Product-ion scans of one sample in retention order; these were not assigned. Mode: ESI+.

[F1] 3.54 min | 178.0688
88.078 4
98.064 9
99.044 5
104.047 12
105.043 100
106.050 16
107.077 6
108.070 5
111.068 5
116.065 28
117.057 6
118.046 8
122.063 10
131.059 24
132.046 13
133.068 9
134.088 7
136.039 5
145.065 7
160.051 32
161.047 6

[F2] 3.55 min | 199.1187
88.070 30
94.930 4
95.008 46
97.070 49
98.050 100
99.080 26
100.013 22
103.072 18
107.071 24
108.063 53
109.088 83
112.023 23
117.055 45
119.061 25
120.906 13
121.006 6
124.052 18
125.060 35
126.070 21
127.093 20
130.068 60
132.066 19
135.088 34
135.943 20
138.051 21
141.062 22
153.106 85
156.075 17
181.167 18

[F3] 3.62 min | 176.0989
84.998 5
88.071 100
93.026 5
97.064 10
98.059 8
105.039 29
116.067 44
117.092 7
119.026 7
120.056 5
126.037 6
128.037 6
132.069 6
134.077 23

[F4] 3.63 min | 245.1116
98.058 18
110.020 5
111.046 4
125.069 100
126.072 11
127.048 10
181.099 34
182.100 5

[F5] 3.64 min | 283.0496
53.042 76
94.035 19
95.078 22
98.063 29
107.084 25
108.037 21
108.916 11
109.053 21
110.060 100
118.025 17
123.066 25
124.089 7
138.065 19
150.067 57
151.081 23
264.145 19
266.112 25
267.130 22
273.757 9

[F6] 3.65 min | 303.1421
96.078 2
98.057 5
98.977 5
108.048 4
110.032 11
112.082 4
116.033 1
117.133 1
122.062 3
128.042 4
129.040 6
134.104 5
137.051 6
141.005 7
256.103 3
267.097 5
284.119 4
284.787 1
286.126 5
287.130 4
288.090 3
293.066 5
303.144 100

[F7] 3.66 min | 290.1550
91.045 8
98.062 17
107.044 7
109.111 8
115.034 5
118.050 4
118.146 5
123.090 8
124.074 12
125.067 100
126.101 6
145.097 7
153.097 4
181.097 35
236.045 5
245.077 8
256.059 5
262.843 8
268.858 6
273.112 6
275.139 11
288.126 6

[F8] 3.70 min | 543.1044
110.040 7
140.005 8
261.078 10
267.085 28
278.049 8
281.076 10
294.034 7
295.125 8
296.088 6
297.103 16
298.114 12
299.025 19
300.115 19
301.130 24
303.146 19
315.023 8
316.030 12
317.028 44
318.024 13
318.158 6
319.014 10
331.051 8
340.039 25
341.044 9
346.008 10
367.082 10
386.060 7
427.077 6
430.036 8
442.051 8
453.089 9
479.111 17
480.109 8
481.125 6
541.097 18
543.107 100

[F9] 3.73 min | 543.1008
152.005 4
251.048 4
267.085 6
268.073 7
280.127 7
294.043 5
296.102 12
297.092 12
298.106 12
299.026 13
300.092 8
301.123 15
302.091 5
303.142 18
306.083 3
315.026 7
317.028 31
318.008 8
319.028 5
331.040 4
340.033 13
342.042 3
346.029 3
352.185 4
363.073 5
374.988 4
391.092 5
397.108 4
425.053 4
430.021 4
445.089 4
479.121 7
481.095 7
525.046 3
541.113 5
543.104 100

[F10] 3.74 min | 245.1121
98.057 15
125.069 100
126.074 7
181.101 31

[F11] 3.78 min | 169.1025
96.075 19
98.057 100
107.049 56
109.067 6
119.052 4
120.062 5
122.075 8
123.134 6
124.048 6
125.072 5
141.092 7
169.104 10

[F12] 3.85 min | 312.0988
84.069 2
94.029 2
97.084 3
98.056 4
100.069 4
100.987 2
103.057 2
107.045 14
108.066 2
109.085 2
111.085 2
117.034 2
123.096 2
124.075 1
125.099 2
133.037 2
142.067 2
146.066 2
150.090 2
154.065 2
162.061 3
164.069 2
168.079 2
263.063 2
266.129 2
267.094 1
269.007 2
269.088 2
277.038 2
283.272 2
293.157 21
294.129 3
295.138 2
296.095 2
310.140 3
312.098 100

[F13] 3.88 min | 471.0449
84.936 17
98.050 20
107.053 53
120.064 15
121.054 16
122.055 36
137.047 18
156.126 23
207.985 25
265.016 18
267.030 15
267.138 19
270.188 19
286.078 26
287.084 18
288.101 17
297.181 23
303.146 50
304.159 29
317.049 18
319.161 21
319.997 100
320.979 21
321.132 30
322.007 19
322.163 18
324.113 25
325.095 19
329.097 26
336.015 17
341.126 22
345.087 17
356.005 15
367.146 15
368.040 22
433.079 17

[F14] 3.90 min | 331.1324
96.075 9
98.057 11
100.061 9
107.047 100
108.079 8
111.068 6
120.067 7
133.051 8
149.118 7
160.977 9
178.087 9
267.126 41
268.142 12
268.835 5
269.151 5
273.051 7
274.055 8
276.124 7
277.125 6
283.066 7
285.050 5
288.088 6
301.135 10
310.004 6
312.131 15
313.748 7
314.084 11
315.136 9
316.122 7
329.172 14

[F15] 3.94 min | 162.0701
90.034 18
104.061 17
105.068 100
106.058 14
107.049 45
108.048 33
118.026 9
119.965 7
120.053 28
122.849 6
133.078 11
143.067 13
144.098 19

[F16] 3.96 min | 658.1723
107.040 5
269.090 9
288.067 6
299.113 7
313.126 5
314.027 5
319.038 5
320.001 8
331.978 4
335.996 6
355.053 22
356.051 8
357.053 75
358.071 16
359.080 6
374.066 9
375.065 100
376.070 16
377.066 5
394.090 8
398.078 5
399.077 9
422.089 5
425.049 5
438.092 5
443.236 5
476.107 5
489.101 5
507.125 6
508.129 4
510.161 5
525.107 18
526.121 19
543.165 5
545.098 4
547.132 7

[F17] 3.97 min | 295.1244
84.077 2
93.025 3
97.072 2
102.082 9
103.051 4
104.045 4
105.046 4
107.045 22
108.046 2
109.024 3
110.057 6
112.037 3
113.028 46
114.022 3
121.033 4
122.067 6
123.075 10
124.079 3
126.043 7
127.097 2
133.070 2
135.056 4
144.050 9
145.102 2
152.069 3
253.007 2
276.136 3
277.092 7
293.117 4
295.123 100

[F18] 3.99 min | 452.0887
107.041 94
108.058 33
110.052 29
118.060 15
139.049 20
163.094 19
269.092 23
270.049 15
275.219 18
284.096 21
286.102 16
295.117 18
298.087 34
299.030 16
300.015 18
300.106 23
301.121 40
302.149 17
303.032 33
309.008 22
314.112 19
315.137 18
317.029 25
318.005 18
319.045 66
322.136 16
332.083 16
342.065 100
343.040 15
344.071 16
363.032 16
367.081 21
368.165 20
380.094 18
433.199 15
436.113 17

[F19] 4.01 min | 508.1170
54.945 13
93.048 18
107.048 21
108.044 15
109.044 21
140.051 19
261.005 19
263.040 14
263.118 19
264.107 25
266.129 18
269.073 34
270.054 17
277.110 14
282.343 14
293.044 15
299.121 14
312.174 14
313.089 17
316.030 28
319.108 17
342.105 16
355.086 15
356.079 22
357.054 45
358.099 13
366.100 21
375.067 100
376.076 14
386.060 16
392.047 16
396.060 13
398.071 24
410.065 14
419.152 16
488.184 13

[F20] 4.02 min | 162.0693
90.028 43
93.036 56
94.009 29
98.961 17
100.049 7
103.045 50
105.004 20
105.066 61
107.049 69
120.049 100
120.932 13
134.050 39
145.030 18

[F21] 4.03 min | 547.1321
107.047 36
109.074 25
110.062 48
241.972 25
280.025 25
291.975 25
301.052 37
301.136 48
302.102 42
303.049 38
303.146 30
304.072 29
319.092 28
326.174 22
336.139 23
337.020 26
342.040 23
344.042 43
345.065 25
349.068 39
351.015 34
380.123 22
390.052 26
393.037 28
393.280 100
394.045 57
394.145 26
394.298 51
395.121 42
397.008 27
397.107 37
398.137 34
409.084 22
410.120 22
545.221 22
547.127 50

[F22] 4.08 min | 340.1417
93.048 11
94.056 17
96.041 10
107.045 89
108.055 8
110.069 36
111.102 9
114.068 6
115.071 12
123.084 13
130.071 10
134.067 9
135.057 8
163.069 11
252.098 8
268.116 6
277.043 9
278.123 7
288.107 9
294.118 21
295.134 16
296.061 8
296.138 6
303.069 11
304.083 22
305.168 9
307.116 8
309.006 10
309.130 10
312.145 7
313.126 7
321.081 6
322.139 65
323.122 20
324.113 18
340.144 100

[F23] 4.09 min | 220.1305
91.057 31
92.025 34
93.057 23
95.058 27
99.975 8
100.072 24
102.024 35
103.061 24
105.026 29
106.053 25
109.054 21
110.051 43
111.061 65
111.963 12
113.070 18
115.065 32
117.052 21
118.058 17
118.856 7
119.045 60
120.021 24
122.059 29
126.039 58
128.043 8
130.056 33
131.121 7
136.066 100
137.076 32
145.077 20
146.081 11
147.054 24
150.022 10

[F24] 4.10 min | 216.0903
91.044 10
93.047 8
100.072 20
100.950 11
104.047 51
105.043 22
107.067 10
108.057 21
109.102 11
110.054 14
115.071 10
115.971 7
117.044 27
118.042 100
119.037 13
120.028 6
121.082 14
126.039 8
127.090 11
129.050 10
130.055 81
131.057 19
132.035 8
132.958 6
133.072 29
134.081 9
135.086 8
136.043 40
137.069 10
139.082 7
157.074 9
157.122 9
158.053 11
169.145 10
188.037 10
198.072 11

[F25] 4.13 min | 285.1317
93.037 18
94.082 6
99.026 9
103.051 11
104.041 3
107.046 26
110.063 31
110.963 2
112.014 4
113.029 38
114.148 2
115.062 5
116.056 6
118.080 6
120.078 15
121.064 5
122.976 4
124.076 4
126.066 5
137.044 5
144.051 5
144.114 9
152.078 4
213.123 4
257.130 5
259.146 5
267.134 7
268.107 14
269.240 2
270.168 3
271.298 3
285.134 100

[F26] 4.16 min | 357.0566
98.022 33
105.062 85
107.052 100
108.049 27
110.058 42
120.070 33
125.027 49
132.154 26
175.097 42
195.086 54
249.031 37
264.090 51
265.085 64
267.046 33
276.080 44
278.117 42
291.130 46
292.127 59
292.223 48
296.074 26
297.073 44
299.136 46
301.011 30
307.804 23
313.182 35
314.046 26
315.098 53
319.044 46
322.263 26
327.029 52
337.167 37
338.140 64
340.096 43
341.718 25
355.075 36
355.180 40

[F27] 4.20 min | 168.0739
107.046 100
108.051 27
110.037 14
118.071 7
125.051 4
152.063 5

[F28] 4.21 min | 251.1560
93.039 20
94.046 9
95.062 7
100.074 27
107.047 23
110.069 100
111.057 5
178.134 6

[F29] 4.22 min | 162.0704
89.037 6
93.041 22
95.045 4
103.071 7
105.067 42
106.046 4
118.039 10
120.055 100
121.057 13
122.065 12
162.067 15

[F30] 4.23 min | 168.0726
92.046 6
94.050 9
107.045 100
108.050 17
109.073 5
110.034 30
111.036 10
115.089 5
121.072 4
125.056 12
126.056 5
135.054 7
151.036 7

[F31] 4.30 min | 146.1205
99.018 22
100.013 12
104.043 26
113.023 100
115.047 36
127.025 26
131.056 22

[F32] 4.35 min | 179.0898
93.051 28
94.059 100
95.062 27
98.056 6
105.041 18
106.054 6
109.071 4
118.059 5
119.053 12
120.048 71
121.021 12
122.069 6
135.065 10
136.081 17
144.052 4
162.067 8

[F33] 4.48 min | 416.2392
94.063 4
98.092 7
100.070 4
105.049 4
107.067 4
108.013 4
113.094 4
120.040 16
121.049 5
122.058 6
132.045 4
136.078 6
141.101 3
173.093 3
183.015 4
266.062 10
279.116 3
298.072 3
299.107 4
300.051 3
302.053 3
313.121 3
327.116 4
333.136 4
355.200 3
364.078 4
365.159 3
380.089 4
381.077 3
399.213 4
400.056 3
401.097 3
413.790 3
414.111 4
414.235 4
416.238 100

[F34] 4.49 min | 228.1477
93.028 12
94.063 19
96.077 59
97.036 10
98.041 40
99.053 8
101.097 13
105.063 8
108.051 8
110.023 10
111.052 16
112.045 10
112.877 4
113.027 14
113.105 100
114.110 16
116.060 21
119.020 14
121.067 9
122.066 8
123.028 4
124.067 9
131.827 8
135.981 9
139.044 7
139.938 4
140.969 4
141.104 69
141.998 5
150.044 9
159.958 7
169.134 16
211.107 8
213.106 6

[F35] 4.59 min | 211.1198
91.051 16
95.052 35
96.077 41
97.076 23
98.039 20
103.039 13
104.021 8
104.974 7
105.063 84
105.949 10
106.075 41
107.060 21
110.062 46
113.030 17
113.098 74
114.049 10
114.121 12
115.053 100
117.041 27
119.051 20
121.018 18
122.091 19
123.039 21
124.081 17
139.155 29
140.055 28
141.084 33
148.107 31
154.068 13
165.180 21
166.081 20
206.087 14

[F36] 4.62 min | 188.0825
94.060 16
97.007 100
98.010 8
99.021 83
100.025 6
105.054 5
106.063 99
107.068 72
108.078 6
112.023 11
113.022 14
115.049 6
124.015 5
138.037 70
139.043 66
140.050 61
141.054 8
142.043 4
152.052 17
154.047 4
170.065 54
171.069 5

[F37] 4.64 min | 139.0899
92.041 39
96.068 42
98.078 14
104.042 4
107.055 27
108.075 40
109.073 100
121.068 50

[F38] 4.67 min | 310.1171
94.037 8
98.054 87
101.001 70
102.002 8
105.067 100
106.067 11
112.090 9
114.083 7
115.046 13
116.063 7
117.060 11
118.030 11
119.033 17
122.085 11
123.091 13
131.050 10
135.042 11
136.058 54
137.058 12
145.095 9
146.099 7
149.021 9
261.109 10
264.186 12
266.105 7
273.156 8
276.052 7
278.085 10
278.189 8
283.074 8
289.069 9
291.061 14
292.154 11
294.076 8
308.113 12
310.121 30

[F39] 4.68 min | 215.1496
92.044 17
93.055 19
94.068 13
95.055 16
96.048 19
97.103 20
98.090 29
100.070 50
100.996 35
101.072 21
105.035 40
106.052 15
107.041 23
109.046 18
109.105 13
111.064 62
113.080 25
114.058 45
114.938 11
115.046 100
116.042 19
117.044 12
121.072 23
122.061 28
123.039 23
124.014 11
124.129 21
126.126 16
127.050 19
129.028 24
131.061 23
139.076 14
141.097 29
142.127 24
169.137 50
200.066 26

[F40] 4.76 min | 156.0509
94.053 39
112.022 81
113.026 61
114.036 100
116.031 38
127.975 24

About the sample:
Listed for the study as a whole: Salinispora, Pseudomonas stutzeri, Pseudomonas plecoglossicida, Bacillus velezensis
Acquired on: micrOTOF-Q II
Preparation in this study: Cultivation in A1 liquid medium, ethyl acetate extraction, LC-MS on micrOTOF-Q II.
Medium: A1 liquid medium
Extract: ethyl acetate
Material: culture extract
Title: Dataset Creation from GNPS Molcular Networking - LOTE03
